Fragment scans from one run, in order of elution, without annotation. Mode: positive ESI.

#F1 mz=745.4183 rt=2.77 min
above 50% of base peak: 745.4249
below 15%: 317.0642 431.2572 295.0536 222.9926 657.1178 567.9094 575.2567 178.0891 742.4312

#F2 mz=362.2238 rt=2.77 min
above 50% of base peak: 163.0728
15-50%: 155.0957 243.0981 177.1114 320.9988 164.0780 362.2220 215.1762 137.0574 89.0549

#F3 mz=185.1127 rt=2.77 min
above 50% of base peak: 185.1125
15-50%: 163.1137
below 15%: 127.0886 131.9669 167.0652 130.9660 132.9599 92.9445 179.9496 142.9661

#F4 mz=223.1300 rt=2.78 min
above 50% of base peak: 223.1316
below 15%: 215.0251 105.0312 198.1318 118.9387 101.0922 179.0989 216.9722 207.1044 109.1026

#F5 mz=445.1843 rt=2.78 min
above 50% of base peak: 445.1844
15-50%: 443.2470
below 15%: 385.6621 403.0734 363.1360 276.0675 219.0554 329.0453 133.0749 185.0513

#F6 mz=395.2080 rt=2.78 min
above 50% of base peak: 395.2077
15-50%: 337.1028 144.0738 188.1016 210.1179
below 15%: 393.1294 89.0565 377.0016 361.1806 332.9672

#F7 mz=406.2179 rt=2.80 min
above 50% of base peak: 406.2201
below 15%: 403.7087 166.0872 149.0584 380.8578 357.6551 231.1303 193.0721 404.2306 210.1196

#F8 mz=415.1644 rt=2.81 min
above 50% of base peak: 415.1641
15-50%: 245.0691 263.0797 133.0852 188.1003 357.1274 267.1767
below 15%: 89.0567 229.0640 225.0148

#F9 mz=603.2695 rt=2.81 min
above 50% of base peak: 415.1649
15-50%: 416.1662 337.1085 245.0703
below 15%: 291.1187 292.1317 508.1302 389.0589 470.1595 414.7424

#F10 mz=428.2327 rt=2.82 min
above 50% of base peak: 428.2341
below 15%: 188.1026 425.7243 219.1062 391.2462 167.0896 227.1198 259.1317 333.1440 381.1155

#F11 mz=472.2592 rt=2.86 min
above 50% of base peak: 472.2562
below 15%: 469.7500 469.2510 144.0720 89.0552 403.9762 439.2553 444.2131 344.1156 470.2497

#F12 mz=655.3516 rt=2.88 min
above 50% of base peak: 337.1061 338.1099
15-50%: 655.3491 339.1143
below 15%: 652.8561 621.5862 483.1197 259.2379 340.1193 571.4877

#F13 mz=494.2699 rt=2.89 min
above 50% of base peak: 494.2696
15-50%: 491.2696
below 15%: 492.2750 254.0972 450.1717 116.0691 418.7394 491.7611 166.1042 279.1153

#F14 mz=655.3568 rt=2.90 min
above 50% of base peak: 338.1090 337.1043
15-50%: 655.3531 339.1114
below 15%: 133.0849 625.0635 205.0746 644.8631 652.4003 365.1379

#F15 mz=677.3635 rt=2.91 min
above 50% of base peak: 365.1363 337.1066
15-50%: 677.3662
below 15%: 366.1444 133.0843 338.1106 674.8602 675.3384 420.2801 309.1584

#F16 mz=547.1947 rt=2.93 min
above 50% of base peak: 337.1052
15-50%: 338.1085
below 15%: 233.0811 234.0827 339.1053 267.0566 357.0868 338.0659 283.0215

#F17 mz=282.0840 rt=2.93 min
above 50% of base peak: 282.0836
15-50%: 105.0286 267.0541 149.0635
below 15%: 178.9929 215.0157 123.1164 216.1222 260.0926 265.0012

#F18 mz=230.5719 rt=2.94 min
above 50% of base peak: 105.0305 197.0115
15-50%: 215.0222 179.0012 149.0560 207.0536 150.0595 145.0201 163.0261 160.9891

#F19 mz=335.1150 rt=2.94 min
above 50% of base peak: 230.0697
below 15%: 267.0558 231.0739 285.0656 105.0294 178.9997 207.0495 149.0595 215.0249 225.0655

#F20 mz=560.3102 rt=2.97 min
above 50% of base peak: 560.3098
15-50%: 133.0835 337.1093 80.0498 146.0906 265.1614
below 15%: 89.0567 177.1107 135.1042 558.2751

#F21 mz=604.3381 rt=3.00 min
above 50% of base peak: 604.3344
15-50%: 295.1470
below 15%: 602.3239 102.0616 351.2013 255.0631 162.0948 601.8076 146.0900 337.1039

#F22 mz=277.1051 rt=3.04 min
above 50% of base peak: 277.1043
below 15%: 105.0276 186.9923 202.0532 195.0734 197.0040 264.1031 226.1604 269.0944 243.1741

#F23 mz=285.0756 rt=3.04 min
above 50% of base peak: 285.0746
15-50%: 270.0520
below 15%: 184.0587 229.0858 230.0306 263.1471 186.0744 219.9736 278.1025 173.0476

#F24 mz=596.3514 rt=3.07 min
above 50% of base peak: 593.3317 470.2644 596.3527
15-50%: 594.3355 344.1728 345.1787 343.1660
below 15%: 471.2680 469.2554 468.2477

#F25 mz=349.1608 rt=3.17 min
above 50% of base peak: 349.1645
below 15%: 318.9990 235.0917 165.1669 170.0305 225.0439 201.0091 321.1174 347.1825 307.6654

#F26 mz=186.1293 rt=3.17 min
above 50% of base peak: 163.1122
15-50%: 181.1249 127.0918 75.0217 107.0495 145.1026
below 15%: 186.1295 84.9578 165.1144 83.0808

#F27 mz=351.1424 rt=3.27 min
above 50% of base peak: 351.1461
15-50%: 349.2044 211.9997 129.0680 243.1195 310.1234 265.3250 331.1516 87.0320 251.1377

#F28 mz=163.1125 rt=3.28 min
above 50% of base peak: 105.0321 140.0581 163.1134
15-50%: 160.0705 149.0627 151.0703 118.0236 127.0915 128.0332 86.0018

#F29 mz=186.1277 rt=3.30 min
above 50% of base peak: 163.1138
15-50%: 145.1008
below 15%: 93.0330 118.0522 164.1156 181.1255 128.0933 113.9591 107.0473 162.0177

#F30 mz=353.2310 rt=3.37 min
above 50% of base peak: 353.2317
below 15%: 351.1858 331.0567 233.0863 283.0711 351.2258 282.1647 350.0065 268.8152 258.0996

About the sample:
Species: Homo sapiens
MS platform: maXis
Run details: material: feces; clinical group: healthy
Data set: DrugMetabolism
Repository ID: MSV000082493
